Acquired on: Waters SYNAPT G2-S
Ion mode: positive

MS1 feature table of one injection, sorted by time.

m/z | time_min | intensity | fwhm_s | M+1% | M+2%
275.146 | 6.90 | 3.6e2 | 16 | - | -
331.839 | 6.90 | 2.6e2 | 43 | - | -
292.858 | 6.90 | 2.2e2 | 36 | - | -
224.912 | 6.95 | 9.0e2 | 68 | - | -
207.903 | 6.95 | 4.7e2 | 28 | - | -
439.793 | 6.95 | 4.1e2 | 76 | - | -
441.293 | 6.95 | 3.4e2 | 25 | - | -
246.891 | 6.95 | 3.3e2 | 36 | - | -
340.841 | 6.95 | 3.1e2 | 35 | - | -
135.990 | 6.95 | 2.5e2 | 48 | - | -
447.810 | 6.95 | 2.5e2 | 33 | - | -
191.932 | 7.03 | 7.8e2 | 51 | - | -
171.150 | 7.03 | 7.7e2 | 196 | - | -
777.874 | 7.03 | 6.9e2 | 33 | - | -
206.949 | 7.03 | 3.3e2 | 119 | - | -
375.855 | 7.03 | 3.2e2 | 25 | - | -
127.039 | 7.03 | 2.8e2 | 43 | - | -
305.863 | 7.03 | 2.8e2 | 56 | - | -
133.912 | 7.03 | 2.6e2 | 229 | - | -
215.889 | 7.03 | 2.1e2 | 36 | - | -
518.324 | 7.03 | 1.8e2 | 31 | - | -
445.264 | 7.09 | 6.4e2 | 23 | - | -
335.867 | 7.09 | 5.8e2 | 28 | - | -
345.856 | 7.09 | 4.7e2 | 48 | - | -
331.848 | 7.09 | 2.7e2 | 43 | - | -
212.883 | 7.09 | 2.4e2 | 31 | - | -
286.921 | 7.15 | 5.9e2 | 40 | - | -
222.959 | 7.15 | 3.9e2 | 163 | - | -
311.836 | 7.15 | 3.7e2 | 101 | - | -
347.816 | 7.15 | 3.7e2 | 147 | - | -
135.045 | 7.15 | 3.2e2 | 164 | - | -
124.957 | 7.15 | 2.8e2 | 68 | - | -
223.095 | 7.15 | 2.5e2 | 36 | - | -
354.867 | 7.15 | 2.1e2 | 44 | - | -
375.813 | 7.15 | 2.0e2 | 76 | - | -
348.887 | 7.23 | 3.8e2 | 144 | - | -
283.152 | 7.23 | 3.5e2 | 33 | - | -
387.805 | 7.23 | 2.6e2 | 20 | - | -
250.900 | 7.28 | 1.3e3 | 491 | - | -
187.127 | 7.28 | 4.5e2 | 105 | - | -
156.079 | 7.28 | 3.6e2 | 56 | - | -
385.806 | 7.28 | 3.4e2 | 36 | - | -
280.870 | 7.28 | 3.3e2 | 91 | - | -
168.925 | 7.28 | 2.7e2 | 68 | - | -
230.892 | 7.36 | 6.7e2 | 36 | - | -
291.860 | 7.36 | 4.3e2 | 33 | - | -
202.894 | 7.36 | 4.0e2 | 104 | - | -
434.782 | 7.36 | 3.6e2 | 21 | - | -
237.111 | 7.36 | 2.8e2 | 20 | - | -
469.791 | 7.36 | 2.6e2 | 28 | - | -
325.832 | 7.36 | 2.3e2 | 60 | - | -
258.886 | 7.42 | 5.6e2 | 96 | - | -
758.965 | 7.42 | 5.3e2 | 16 | - | -
758.760 | 7.42 | 4.6e2 | 25 | - | -
192.939 | 7.42 | 4.0e2 | 51 | - | -
156.962 | 7.42 | 3.8e2 | 132 | - | -
102.955 | 7.42 | 2.6e2 | 51 | - | -
408.825 | 7.42 | 2.1e2 | 48 | - | -
361.820 | 7.42 | 2.0e2 | 36 | - | -
506.315 | 7.50 | 5.5e2 | 20 | - | -
489.290 | 7.50 | 5.3e2 | 16 | - | -
209.935 | 7.50 | 3.4e2 | 25 | - | -
281.049 | 7.50 | 3.2e2 | 36 | - | -
226.908 | 7.50 | 2.8e2 | 61 | - | -
257.889 | 7.56 | 5.5e2 | 33 | - | -
195.121 | 7.56 | 4.8e2 | 41 | - | -
511.273 | 7.56 | 4.4e2 | 20 | - | -
289.857 | 7.56 | 3.5e2 | 84 | - | -
173.869 | 7.56 | 3.4e2 | 40 | - | -
309.865 | 7.61 | 5.3e2 | 60 | - | -
399.801 | 7.61 | 5.1e2 | 40 | - | -
375.850 | 7.61 | 4.0e2 | 73 | - | -
297.834 | 7.61 | 3.4e2 | 68 | - | -
328.877 | 7.61 | 3.3e2 | 145 | - | -
135.992 | 7.61 | 3.1e2 | 28 | - | -
193.939 | 7.61 | 3.0e2 | 33 | - | -
259.884 | 7.61 | 2.6e2 | 40 | - | -
242.883 | 7.61 | 2.5e2 | 84 | - | -
441.296 | 7.61 | 2.4e2 | 33 | - | -
256.929 | 7.61 | 1.9e2 | 15 | - | -
660.620 | 7.69 | 1.5e3 | 33 | - | -
679.065 | 7.69 | 1.4e3 | 21 | - | -
660.763 | 7.69 | 1.1e3 | 23 | - | -
660.906 | 7.69 | 1.0e3 | 13 | - | -
660.777 | 7.69 | 6.5e2 | 28 | - | -
247.892 | 7.69 | 4.6e2 | 28 | - | -
621.307 | 7.69 | 3.5e2 | 45 | - | -
236.167 | 7.69 | 3.5e2 | 73 | - | -
370.837 | 7.69 | 3.5e2 | 45 | - | -
828.251 | 7.69 | 3.4e2 | 28 | - | -
295.835 | 7.69 | 3.3e2 | 28 | - | -
170.097 | 7.69 | 3.1e2 | 40 | - | -
239.126 | 7.69 | 2.5e2 | 31 | - | -
308.870 | 7.75 | 6.3e2 | 41 | - | -
661.051 | 7.75 | 6.1e2 | 16 | - | -
236.937 | 7.75 | 6.1e2 | 64 | - | -
771.066 | 7.75 | 5.3e2 | 16 | - | -
792.245 | 7.75 | 4.6e2 | 28 | - | -
709.927 | 7.75 | 3.3e2 | 33 | - | -
392.815 | 7.75 | 3.1e2 | 81 | - | -
369.833 | 7.83 | 6.7e2 | 149 | - | -
309.936 | 7.83 | 5.1e2 | 127 | - | -
198.941 | 7.83 | 3.3e2 | 73 | - | -
131.968 | 7.83 | 3.0e2 | 92 | - | -
158.042 | 7.83 | 3.0e2 | 35 | - | -
255.878 | 7.83 | 2.0e2 | 23 | - | -
660.628 | 7.89 | 7.9e2 | 28 | - | -
235.044 | 7.89 | 5.6e2 | 32 | - | -
429.243 | 7.89 | 5.3e2 | 56 | - | -
210.112 | 7.89 | 4.1e2 | 44 | - | -
324.833 | 7.89 | 3.7e2 | 28 | - | -
441.790 | 7.89 | 3.6e2 | 25 | - | -
252.026 | 7.89 | 3.5e2 | 56 | - | -
186.900 | 7.89 | 3.3e2 | 104 | - | -
302.889 | 7.89 | 2.6e2 | 43 | - | -
308.865 | 7.97 | 5.0e2 | 28 | - | -
232.889 | 7.97 | 4.1e2 | 53 | - | -
286.881 | 7.97 | 3.4e2 | 127 | - | -
192.935 | 8.02 | 5.7e2 | 35 | - | -
257.145 | 8.02 | 3.9e2 | 28 | - | -
678.780 | 8.02 | 3.7e2 | 33 | - | -
207.100 | 8.02 | 3.6e2 | 36 | - | -
108.962 | 8.02 | 3.5e2 | 204 | - | -
286.920 | 8.02 | 3.0e2 | 56 | - | -
138.964 | 8.08 | 1.0e3 | 240 | - | -
267.877 | 8.08 | 6.3e2 | 40 | - | -
269.876 | 8.08 | 4.9e2 | 48 | - | -
114.966 | 8.08 | 4.1e2 | 112 | - | -
234.901 | 8.08 | 3.7e2 | 40 | - | -
469.791 | 8.08 | 3.6e2 | 40 | - | -
270.906 | 8.08 | 3.6e2 | 36 | - | -
134.943 | 8.08 | 2.9e2 | 56 | - | -
229.892 | 8.08 | 2.1e2 | 40 | - | -
155.070 | 8.16 | 1.5e3 | 20 | - | -
111.045 | 8.16 | 8.1e2 | 20 | - | -
239.877 | 8.16 | 6.4e2 | 84 | - | -
125.986 | 8.16 | 5.7e2 | 137 | - | -
209.114 | 8.16 | 5.7e2 | 56 | - | -
270.912 | 8.16 | 5.5e2 | 36 | - | -
399.804 | 8.16 | 4.5e2 | 35 | - | -
168.918 | 8.16 | 4.0e2 | 109 | - | -
114.091 | 8.16 | 3.3e2 | 35 | - | -
112.053 | 8.16 | 3.0e2 | 112 | - | -
141.959 | 8.22 | 1.2e3 | 305 | - | -
257.886 | 8.22 | 6.1e2 | 48 | - | -
209.927 | 8.22 | 3.5e2 | 79 | - | -
280.867 | 8.22 | 3.5e2 | 28 | - | -
314.875 | 8.22 | 3.3e2 | 40 | - | -
289.163 | 8.22 | 3.3e2 | 28 | - | -
310.869 | 8.22 | 3.0e2 | 32 | - | -
116.976 | 8.22 | 2.7e2 | 35 | - | -
289.861 | 8.22 | 2.2e2 | 36 | - | -
441.788 | 8.30 | 8.7e2 | 28 | - | -
318.856 | 8.30 | 5.1e2 | 145 | - | -
334.820 | 8.30 | 4.4e2 | 101 | - | -
110.961 | 8.30 | 4.0e2 | 63 | - | -
104.009 | 8.30 | 3.6e2 | 56 | - | -
363.818 | 8.30 | 2.2e2 | 64 | - | -
156.042 | 8.36 | 1.5e3 | 317 | - | -
181.933 | 8.36 | 1.0e3 | 233 | - | -
347.851 | 8.36 | 6.0e2 | 196 | - | -
196.912 | 8.36 | 4.6e2 | 48 | - | -
402.805 | 8.36 | 4.1e2 | 97 | - | -
195.120 | 8.36 | 3.4e2 | 69 | - | -
313.025 | 8.36 | 3.3e2 | 21 | - | -
217.957 | 8.36 | 3.2e2 | 36 | - | -
236.943 | 8.36 | 2.4e2 | 35 | - | -
335.866 | 8.44 | 5.7e2 | 23 | - | -
399.798 | 8.44 | 4.4e2 | 73 | - | -
363.864 | 8.44 | 3.6e2 | 84 | - | -
425.772 | 8.49 | 8.3e2 | 25 | - | -
385.843 | 8.49 | 7.7e2 | 145 | - | -
138.989 | 8.49 | 7.4e2 | 77 | - | -
302.080 | 8.49 | 4.9e2 | 40 | - | -
429.239 | 8.49 | 4.7e2 | 93 | - | -
141.072 | 8.49 | 4.5e2 | 160 | - | -
297.836 | 8.49 | 4.1e2 | 40 | - | -
345.856 | 8.49 | 3.2e2 | 53 | - | -
203.066 | 8.49 | 2.7e2 | 20 | - | -
370.833 | 8.49 | 2.3e2 | 36 | - | -
311.836 | 8.49 | 2.1e2 | 45 | - | -
193.931 | 8.55 | 4.1e2 | 89 | - | -
170.928 | 8.55 | 3.9e2 | 168 | - | -
185.928 | 8.55 | 2.7e2 | 40 | - | -
267.063 | 8.55 | 2.7e2 | 32 | - | -
182.190 | 8.63 | 1.1e3 | 16 | - | -
603.291 | 8.63 | 5.1e2 | 152 | - | -
367.833 | 8.63 | 4.6e2 | 68 | - | -
297.873 | 8.63 | 3.3e2 | 68 | - | -
295.151 | 8.63 | 2.8e2 | 28 | - | -
206.901 | 8.63 | 2.5e2 | 60 | - | -
230.891 | 8.69 | 9.6e2 | 68 | - | -
267.873 | 8.69 | 6.8e2 | 25 | - | -
192.930 | 8.69 | 6.7e2 | 96 | - | -
295.837 | 8.69 | 4.4e2 | 119 | - | -
314.879 | 8.69 | 3.7e2 | 36 | - | -
287.147 | 8.69 | 3.7e2 | 56 | - | -
189.961 | 8.69 | 3.6e2 | 32 | - | -
375.851 | 8.69 | 3.6e2 | 23 | - | -
183.096 | 8.69 | 2.9e2 | 132 | - | -
305.867 | 8.69 | 2.5e2 | 32 | - | -
141.984 | 8.77 | 8.4e2 | 169 | - | -
236.939 | 8.77 | 7.1e2 | 96 | - | -
329.844 | 8.77 | 6.5e2 | 40 | - | -
392.817 | 8.77 | 4.5e2 | 28 | - | -
192.942 | 8.77 | 4.2e2 | 23 | - | -
291.863 | 8.77 | 3.4e2 | 28 | - | -
385.806 | 8.77 | 3.2e2 | 36 | - | -
239.957 | 8.77 | 2.3e2 | 41 | - | -
123.056 | 8.82 | 6.1e2 | 180 | - | -
178.124 | 8.82 | 4.6e2 | 32 | - | -
269.874 | 8.82 | 4.0e2 | 45 | - | -
437.820 | 8.82 | 2.9e2 | 41 | - | -
243.122 | 8.82 | 2.7e2 | 23 | - | -
350.887 | 8.82 | 2.7e2 | 16 | - | -
126.972 | 8.90 | 5.5e2 | 68 | - | -
241.884 | 8.90 | 5.5e2 | 64 | - | -
128.972 | 8.90 | 3.8e2 | 300 | - | -
164.929 | 8.90 | 2.2e2 | 33 | - | -
102.014 | 8.96 | 1.1e3 | 368 | - | -
704.322 | 8.96 | 9.5e2 | 20 | - | -
643.286 | 8.96 | 6.1e2 | 45 | - | -
308.867 | 8.96 | 5.7e2 | 69 | - | -
112.967 | 8.96 | 5.0e2 | 175 | - | -
319.045 | 8.96 | 3.9e2 | 49 | - | -
100.957 | 9.02 | 1.5e3 | 322 | - | -
156.890 | 9.02 | 8.1e2 | 294 | - | -
414.269 | 9.02 | 7.0e2 | 129 | - | -
348.067 | 9.02 | 6.9e2 | 28 | - | -
337.862 | 9.02 | 5.0e2 | 28 | - | -
257.147 | 9.02 | 4.8e2 | 99 | - | -
308.873 | 9.02 | 4.0e2 | 45 | - | -
286.886 | 9.02 | 3.3e2 | 64 | - | -
131.930 | 9.02 | 3.3e2 | 36 | - | -
314.847 | 9.02 | 3.1e2 | 45 | - | -
211.094 | 9.02 | 2.8e2 | 64 | - | -
227.089 | 9.02 | 2.6e2 | 36 | - | -
191.932 | 9.10 | 7.1e2 | 81 | - | -
313.883 | 9.10 | 5.9e2 | 48 | - | -
301.032 | 9.10 | 5.1e2 | 23 | - | -
157.084 | 9.10 | 4.8e2 | 64 | - | -
330.849 | 9.10 | 4.1e2 | 45 | - | -
207.904 | 9.10 | 3.5e2 | 48 | - | -
179.064 | 9.16 | 1.5e3 | 21 | - | -
239.877 | 9.16 | 5.2e2 | 43 | - | -
261.131 | 9.16 | 5.1e2 | 36 | - | -
225.110 | 9.16 | 4.5e2 | 64 | - | -
270.904 | 9.16 | 3.2e2 | 32 | - | -
395.975 | 9.16 | 3.0e2 | 20 | - | -
153.004 | 9.16 | 2.5e2 | 33 | - | -
362.927 | 9.16 | 2.3e2 | 28 | - | -
370.843 | 9.16 | 1.9e2 | 20 | - | -
166.959 | 9.24 | 5.6e2 | 35 | - | -
295.872 | 9.24 | 4.0e2 | 33 | - | -
137.972 | 9.24 | 3.7e2 | 28 | - | -
345.998 | 9.24 | 3.5e2 | 88 | - | -
347.816 | 9.24 | 3.2e2 | 28 | - | -
222.959 | 9.24 | 2.4e2 | 36 | - | -
124.965 | 9.24 | 2.3e2 | 25 | - | -
267.156 | 9.29 | 1.3e3 | 32 | - | -
317.048 | 9.29 | 4.3e2 | 28 | - | -
224.128 | 9.29 | 3.4e2 | 36 | - | -
345.855 | 9.29 | 2.5e2 | 25 | - | -
396.792 | 9.29 | 2.2e2 | 28 | - | -
119.088 | 9.37 | 6.8e2 | 36 | - | -
219.081 | 9.37 | 5.1e2 | 68 | - | -
313.022 | 9.37 | 5.1e2 | 36 | - | -
435.965 | 9.37 | 2.8e2 | 40 | - | -
170.096 | 9.37 | 2.5e2 | 56 | - | -
246.894 | 9.37 | 2.2e2 | 25 | - | -
375.034 | 9.43 | 6.9e2 | 68 | - | -
414.270 | 9.43 | 6.8e2 | 16 | - | -
214.950 | 9.43 | 4.7e2 | 60 | - | -
339.832 | 9.43 | 4.1e2 | 60 | - | -
124.087 | 9.43 | 3.3e2 | 23 | - | -
369.013 | 9.49 | 7.5e2 | 28 | - | -
117.960 | 9.49 | 3.8e2 | 177 | - | -
319.040 | 9.57 | 1.2e3 | 45 | - | -
643.280 | 9.57 | 6.2e2 | 36 | - | -
413.265 | 11.70 | 1.6e3 | 102 | - | -
184.886 | 11.76 | 1.2e3 | 33 | - | -
844.448 | 11.84 | 1.5e3 | 21 | - | -
524.296 | 11.84 | 1.3e3 | 33 | - | -
609.299 | 11.84 | 1.3e3 | 67 | - | -
535.104 | 11.84 | 1.3e3 | 50 | - | -
158.097 | 11.84 | 8.1e2 | 55 | - | -
574.310 | 11.84 | 7.3e2 | 29 | - | -
385.178 | 11.90 | 1.6e3 | 45 | - | -
124.965 | 11.90 | 1.5e3 | 118 | - | -
844.255 | 11.90 | 1.2e3 | 17 | - | -
115.964 | 11.90 | 1.1e3 | 80 | - | -
171.119 | 11.96 | 1.3e3 | 38 | - | -
479.110 | 11.96 | 1.3e3 | 38 | - | -
546.279 | 11.96 | 1.1e3 | 59 | - | -
474.861 | 12.04 | 1.3e3 | 26 | - | -
259.168 | 12.10 | 1.4e3 | 29 | - | -
263.162 | 12.10 | 1.1e3 | 24 | - | -
319.195 | 12.10 | 9.9e2 | 43 | - | -
107.086 | 12.10 | 8.5e2 | 67 | - | -
483.375 | 12.10 | 8.3e2 | 21 | - | -
261.109 | 12.10 | 8.3e2 | 64 | - | -
246.056 | 12.10 | 7.5e2 | 29 | - | -
214.967 | 12.18 | 1.5e3 | 42 | - | -
238.002 | 12.18 | 1.4e3 | 33 | - | -
547.355 | 12.18 | 1.4e3 | 59 | - | -
321.239 | 12.18 | 1.4e3 | 71 | - | -
319.191 | 12.18 | 1.4e3 | 75 | - | -
385.174 | 12.18 | 1.3e3 | 42 | - | -
667.310 | 12.18 | 1.2e3 | 59 | - | -
255.994 | 12.18 | 1.1e3 | 29 | - | -
133.102 | 12.18 | 8.9e2 | 67 | - | -
291.194 | 12.18 | 8.9e2 | 38 | - | -
369.243 | 12.18 | 8.2e2 | 50 | - | -
161.133 | 12.18 | 8.2e2 | 34 | - | -
159.117 | 12.18 | 7.6e2 | 67 | - | -
195.959 | 12.18 | 7.4e2 | 29 | - | -
147.118 | 12.18 | 6.5e2 | 42 | - | -
317.051 | 12.24 | 1.5e3 | 29 | - | -
141.983 | 12.24 | 1.4e3 | 88 | - | -
254.996 | 12.24 | 1.4e3 | 38 | - | -
564.301 | 12.24 | 1.3e3 | 37 | - | -
320.143 | 12.24 | 1.3e3 | 50 | - | -
210.991 | 12.24 | 1.0e3 | 54 | - | -
562.324 | 12.24 | 9.7e2 | 50 | - | -
197.975 | 12.24 | 7.5e2 | 26 | - | -
105.954 | 12.24 | 5.2e2 | 29 | - | -
136.062 | 12.33 | 1.3e3 | 104 | - | -
619.312 | 12.33 | 9.7e2 | 42 | - | -
530.148 | 12.33 | 8.4e2 | 29 | - | -
398.761 | 12.33 | 7.4e2 | 50 | - | -
156.042 | 12.33 | 6.5e2 | 38 | - | -
464.385 | 12.33 | 5.7e2 | 38 | - | -
414.269 | 12.33 | 5.7e2 | 29 | - | -
323.254 | 12.33 | 5.2e2 | 24 | - | -
319.224 | 12.39 | 1.4e3 | 80 | - | -
621.331 | 12.39 | 1.4e3 | 83 | - | -
191.179 | 12.39 | 9.3e2 | 34 | - | -
251.200 | 12.39 | 9.0e2 | 50 | - | -
551.298 | 12.39 | 8.1e2 | 33 | - | -
181.159 | 12.39 | 7.9e2 | 34 | - | -
329.250 | 12.45 | 1.5e3 | 50 | - | -
367.244 | 12.45 | 1.4e3 | 38 | - | -
646.335 | 12.45 | 1.2e3 | 66 | - | -
647.341 | 12.45 | 1.1e3 | 47 | - | -
464.279 | 12.45 | 1.1e3 | 59 | - | -
564.265 | 12.45 | 9.5e2 | 71 | - | -
126.960 | 12.45 | 6.6e2 | 21 | - | -
567.310 | 12.53 | 1.6e3 | 21 | - | -
329.208 | 12.53 | 1.5e3 | 26 | - | -
279.231 | 12.53 | 1.4e3 | 85 | - | -
354.300 | 12.53 | 1.3e3 | 80 | - | -
436.343 | 12.53 | 1.2e3 | 38 | - | -
719.470 | 12.53 | 1.2e3 | 34 | - | -
476.312 | 12.53 | 1.2e3 | 59 | - | -
489.132 | 12.53 | 8.9e2 | 38 | - | -
742.531 | 12.53 | 7.6e2 | 34 | - | -
473.159 | 12.59 | 1.6e3 | 59 | - | -
625.363 | 12.59 | 1.5e3 | 38 | - | -
390.992 | 12.59 | 1.2e3 | 59 | - | -
535.252 | 12.59 | 9.5e2 | 29 | - | -
375.179 | 12.59 | 8.4e2 | 26 | - | -
643.314 | 12.59 | 7.3e2 | 38 | - | -
261.128 | 12.59 | 6.7e2 | 42 | - | -
538.421 | 12.67 | 1.6e3 | 29 | - | -
713.279 | 12.67 | 1.6e3 | 71 | - | -
109.102 | 12.67 | 1.4e3 | 92 | - | -
400.164 | 12.67 | 1.1e3 | 47 | - | -
595.409 | 12.73 | 1.6e3 | 17 | - | -
469.381 | 12.73 | 1.5e3 | 22 | - | -
104.108 | 12.73 | 1.5e3 | 76 | - | -
151.024 | 12.73 | 1.4e3 | 33 | - | -
329.130 | 12.73 | 1.4e3 | 26 | - | -
568.322 | 12.73 | 1.3e3 | 25 | - | -
137.042 | 12.73 | 1.3e3 | 64 | - | -
735.440 | 12.73 | 1.2e3 | 29 | - | -
121.102 | 12.73 | 1.1e3 | 97 | - | -
374.196 | 12.73 | 1.1e3 | 26 | - | -
315.122 | 12.73 | 1.0e3 | 26 | - | -
624.354 | 12.73 | 1.0e3 | 33 | - | -
803.489 | 12.73 | 9.6e2 | 38 | - | -
171.149 | 12.73 | 8.0e2 | 47 | - | -
457.127 | 12.73 | 7.2e2 | 34 | - | -
118.065 | 12.82 | 1.5e3 | 52 | - | -
842.512 | 12.82 | 1.5e3 | 54 | - | -
217.104 | 12.82 | 1.2e3 | 83 | - | -
688.486 | 12.82 | 1.2e3 | 30 | - | -
784.517 | 12.82 | 9.7e2 | 30 | - | -
626.318 | 12.82 | 9.6e2 | 68 | - | -
337.165 | 12.82 | 8.5e2 | 29 | - | -
263.237 | 12.88 | 1.6e3 | 42 | - | -
317.062 | 12.88 | 1.5e3 | 55 | - | -
461.262 | 12.88 | 1.2e3 | 50 | - | -
713.286 | 12.88 | 1.2e3 | 47 | - | -
761.441 | 12.88 | 1.1e3 | 42 | - | -
504.343 | 12.88 | 8.5e2 | 64 | - | -
820.440 | 12.94 | 1.6e3 | 21 | - | -
386.276 | 12.94 | 1.5e3 | 98 | - | -
835.515 | 12.94 | 1.3e3 | 42 | - | -
781.490 | 12.94 | 1.3e3 | 42 | - | -
267.268 | 12.94 | 1.2e3 | 50 | - | -
